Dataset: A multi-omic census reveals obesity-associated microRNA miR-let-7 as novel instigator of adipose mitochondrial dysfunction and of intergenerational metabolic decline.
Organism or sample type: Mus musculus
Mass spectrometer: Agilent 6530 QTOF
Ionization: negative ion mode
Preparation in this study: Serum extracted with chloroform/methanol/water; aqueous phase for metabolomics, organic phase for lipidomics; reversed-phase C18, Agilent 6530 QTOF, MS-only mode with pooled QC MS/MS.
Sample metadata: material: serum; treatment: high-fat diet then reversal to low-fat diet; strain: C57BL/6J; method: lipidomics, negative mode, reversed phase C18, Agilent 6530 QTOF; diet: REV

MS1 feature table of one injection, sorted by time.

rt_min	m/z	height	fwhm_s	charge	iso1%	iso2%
9.89	826.996	1.1e3	11	-	-	-
9.90	151.001	1.3e3	6	-	-	-
9.90	415.301	1.2e3	3	-	-	-
9.90	274.961	1.1e3	12	-	-	-
9.91	220.998	1.9e3	9	-	-	-
9.91	307.027	1.6e3	27	-	-	-
9.91	160.057	1.2e3	16	-	-	-
9.92	225.017	2.1e3	4	-	-	-
9.92	744.993	1.5e3	5	-	-	-
9.92	325.183	1.2e3	2	-	-	-
9.92	138.019	1.2e3	31	-	-	-
9.92	766.986	1.1e3	8	-	-	-
9.93	283.030	2.9e3	28	-	-	-
9.94	695.006	2.0e3	118	-	-	-
9.94	240.100	1.3e3	2	-	-	-
9.95	365.029	2.2e3	82	-	-	-
9.95	277.183	2.0e3	110	-	-	-
9.95	203.029	1.6e3	8	-	-	-
9.96	447.025	2.0e3	9	-	-	-
9.96	663.023	1.1e3	7	-	-	-
9.97	155.000	2.3e3	4	-	-	-
9.97	716.040	1.7e3	62	-	-	-
9.97	159.108	1.3e3	8	-	-	-
9.97	146.972	1.1e3	10	-	-	-
9.98	531.002	2.1e3	117	-	-	-
9.98	560.992	1.5e3	83	-	-	-
9.98	301.010	1.3e3	12	-	-	-
9.98	134.046	1.3e3	55	-	-	-
9.98	745.005	1.2e3	10	-	-	-
9.98	401.136	1.2e3	20	-	-	-
9.99	142.116	1.2e3	8	-	-	-
9.99	381.226	1.1e3	27	-	-	-
10.00	179.056	2.1e3	50	-	-	-
10.00	529.016	1.2e3	11	-	-	-
10.01	358.998	2.0e3	6	-	-	-
10.01	220.997	1.6e3	6	-	-	-
10.01	605.002	1.5e3	23	-	-	-
10.01	780.741	1.2e3	8	1	79	-
10.01	139.005	1.1e3	8	-	-	-
10.02	240.095	1.6e3	18	-	-	-
10.02	282.973	1.3e3	26	-	-	-
10.02	253.031	1.9e3	50	-	-	-
10.02	389.999	1.2e3	8	-	-	-
10.03	202.030	1.5e3	25	-	-	-
10.03	240.979	1.4e3	6	-	-	-
10.03	150.998	1.4e3	31	-	-	-
10.03	580.393	1.1e3	39	-	-	-
10.04	269.243	1.1e3	5	-	-	-
10.04	171.094	1.1e3	5	-	-	-
10.05	288.016	2.0e3	4	-	-	-
10.05	745.003	1.4e3	3	-	-	-
10.06	155.004	2.9e3	10	-	-	-
10.06	159.076	2.0e3	17	-	-	-
10.06	1080.920	1.5e3	3	1	69	-
10.07	441.001	1.8e3	4	-	-	-
10.07	687.006	1.1e3	17	-	-	-
10.07	100.999	2.3e3	5	-	-	-
10.07	1020.883	2.2e3	6	-	-	-
10.07	202.033	1.5e3	4	-	-	-
10.08	101.003	2.1e3	3	-	-	-
10.08	225.019	1.8e3	6	-	-	-
10.08	303.002	1.2e3	6	-	-	-
10.09	447.032	1.8e3	2	-	-	-
10.09	299.144	1.6e3	4	-	-	-
10.09	221.000	1.4e3	7	-	-	-
10.09	307.024	1.3e3	5	-	-	-
10.09	777.003	1.3e3	6	-	-	-
10.09	233.030	1.1e3	6	-	-	-
10.10	581.028	1.3e3	8	-	-	-
10.11	482.149	1.7e3	106	-	-	-
10.11	202.028	1.4e3	14	-	-	-
10.11	469.205	1.2e3	5	-	-	-
10.12	240.976	1.5e3	2	-	-	-
10.12	358.998	2.1e3	3	-	-	-
10.12	1046.905	2.0e3	8	1	74	-
10.12	1106.931	1.2e3	7	1	88	58
10.12	138.021	1.2e3	11	-	-	-
10.12	274.960	1.1e3	10	-	-	-
10.13	520.965	1.7e3	42	-	-	-
10.13	364.976	1.5e3	60	-	-	-
10.13	130.944	1.3e3	66	-	-	-
10.14	553.023	1.2e3	6	-	-	-
10.15	456.995	3.3e3	180	1	18	-
10.15	146.970	1.5e3	8	-	-	-
10.15	366.999	1.4e3	10	-	-	-
10.15	777.011	1.3e3	8	-	-	-
10.16	101.002	2.3e3	11	-	-	-
10.16	401.133	1.3e3	6	-	-	-
10.16	489.287	1.2e3	7	-	-	-
10.16	227.199	1.2e3	8	-	-	-
10.17	173.999	1.6e3	5	-	-	-
10.17	702.025	1.1e3	11	-	-	-
10.17	449.004	1.9e3	5	-	-	-
10.17	389.026	1.5e3	28	-	-	-
10.17	1037.007	1.3e3	45	-	-	-
10.17	465.015	1.2e3	29	-	-	-
10.17	663.024	1.1e3	10	-	-	-
10.18	288.011	1.9e3	5	-	-	-
10.18	523.004	1.6e3	6	-	-	-
10.18	319.229	1.2e3	49	-	-	-
10.19	529.017	1.2e3	5	-	-	-
10.20	102.932	1.2e3	25	-	-	-
10.21	341.109	2.3e3	45	-	-	-
10.21	353.207	1.3e3	7	-	-	-
10.22	447.031	2.2e3	20	-	-	-
10.22	209.004	2.5e3	74	-	-	-
10.22	352.211	1.3e3	28	-	-	-
10.23	358.996	2.2e3	10	-	-	-
10.23	225.020	2.1e3	10	-	-	-
10.23	181.069	1.3e3	23	-	-	-
10.23	766.982	1.2e3	37	-	-	-
10.23	381.228	1.2e3	20	-	-	-
10.23	961.031	1.2e3	20	-	-	-
10.24	113.071	2.6e3	11	-	-	-
10.24	794.757	2.0e3	7	1	51	-
10.24	240.977	1.7e3	19	-	-	-
10.25	471.025	1.2e3	16	-	-	-
10.25	838.783	1.2e3	9	1	67	-
10.26	155.027	1.7e3	19	-	-	-
10.26	240.098	1.4e3	5	-	-	-
10.27	303.002	1.2e3	3	-	-	-
10.27	288.015	1.8e3	3	-	-	-
10.27	203.028	1.6e3	7	-	-	-
10.27	160.060	1.1e3	5	-	-	-
10.28	288.010	1.8e3	8	-	-	-
10.28	892.828	1.6e3	5	1	56	-
10.28	220.997	1.6e3	4	-	-	-
10.28	238.995	1.4e3	4	-	-	-
10.28	403.121	1.3e3	4	-	-	-
10.28	893.828	1.2e3	4	-	-	-
10.30	220.999	1.7e3	19	-	-	-
10.30	581.028	1.2e3	5	-	-	-
10.31	100.999	2.3e3	9	-	-	-
10.31	499.033	1.7e3	29	-	-	-
10.31	529.011	1.2e3	6	-	-	-
10.31	848.982	1.1e3	30	-	-	-
10.31	212.100	1.1e3	8	-	-	-
10.33	358.993	1.9e3	2	-	-	-
10.33	523.000	1.7e3	45	-	-	-
10.34	389.028	1.6e3	6	-	-	-
10.35	174.000	1.8e3	3	-	-	-
10.35	581.020	1.4e3	7	-	-	-
10.35	225.996	1.2e3	17	-	-	-
10.36	415.304	1.3e3	56	-	-	-
10.36	274.962	1.2e3	24	-	-	-
10.36	101.000	2.7e3	13	-	-	-
10.36	217.121	2.5e3	6	-	-	-
10.36	356.965	1.5e3	42	-	-	-
10.37	277.183	2.0e3	19	-	-	-
10.37	253.031	1.9e3	7	-	-	-
10.37	198.974	1.6e3	58	-	-	-
10.38	288.016	2.0e3	3	-	-	-
10.38	284.990	1.2e3	5	-	-	-
10.38	687.007	1.1e3	3	-	-	-
10.39	269.090	2.5e3	5	-	-	-
10.39	478.989	1.7e3	110	-	-	-
10.39	192.958	1.4e3	19	-	-	-
10.40	302.999	1.1e3	9	-	-	-
10.41	225.022	1.6e3	2	-	-	-
10.41	142.115	1.3e3	3	-	-	-
10.41	225.994	1.1e3	3	-	-	-
10.41	307.999	1.1e3	14	-	-	-
10.41	745.005	1.1e3	4	-	-	-
10.42	282.974	1.4e3	15	-	-	-
10.42	504.130	1.1e3	33	-	-	-
10.43	581.023	1.3e3	11	-	-	-
10.44	440.998	2.0e3	14	-	-	-
10.44	731.013	1.7e3	44	-	-	-
10.44	389.027	1.6e3	8	-	-	-
10.45	240.981	1.2e3	4	-	-	-
10.45	808.778	1.1e3	5	-	-	-
10.46	983.004	1.7e3	65	-	-	-
10.46	301.007	1.4e3	39	-	-	-
10.46	1079.977	1.3e3	59	-	-	-
10.46	684.978	1.5e3	87	-	-	-
10.46	299.142	1.5e3	6	-	-	-
10.46	499.034	1.5e3	11	-	-	-
10.46	128.033	1.4e3	24	-	-	-
10.46	181.071	1.1e3	7	-	-	-
10.46	225.998	1.1e3	2	-	-	-
10.47	277.184	1.9e3	3	-	-	-
10.47	233.029	1.4e3	54	-	-	-
10.47	906.841	1.2e3	5	-	-	-
10.47	949.001	1.2e3	11	-	-	-
10.48	520.956	1.7e3	6	-	-	-
10.48	319.228	1.4e3	12	-	-	-
10.50	283.030	3.2e3	23	-	-	-
10.50	423.132	1.5e3	16	-	-	-
10.50	663.018	1.2e3	11	-	-	-
10.51	155.000	2.9e3	39	-	-	-
10.51	195.086	1.3e3	4	-	-	-
10.51	156.029	1.1e3	6	-	-	-
10.51	469.203	1.3e3	10	-	-	-
10.51	520.907	1.1e3	6	-	-	-
10.52	203.027	1.6e3	14	-	-	-
10.52	225.016	1.6e3	2	-	-	-
10.52	367.008	1.2e3	10	-	-	-
10.52	225.993	1.1e3	3	-	-	-
10.53	297.082	1.8e3	31	-	-	-
10.55	160.058	1.1e3	5	-	-	-
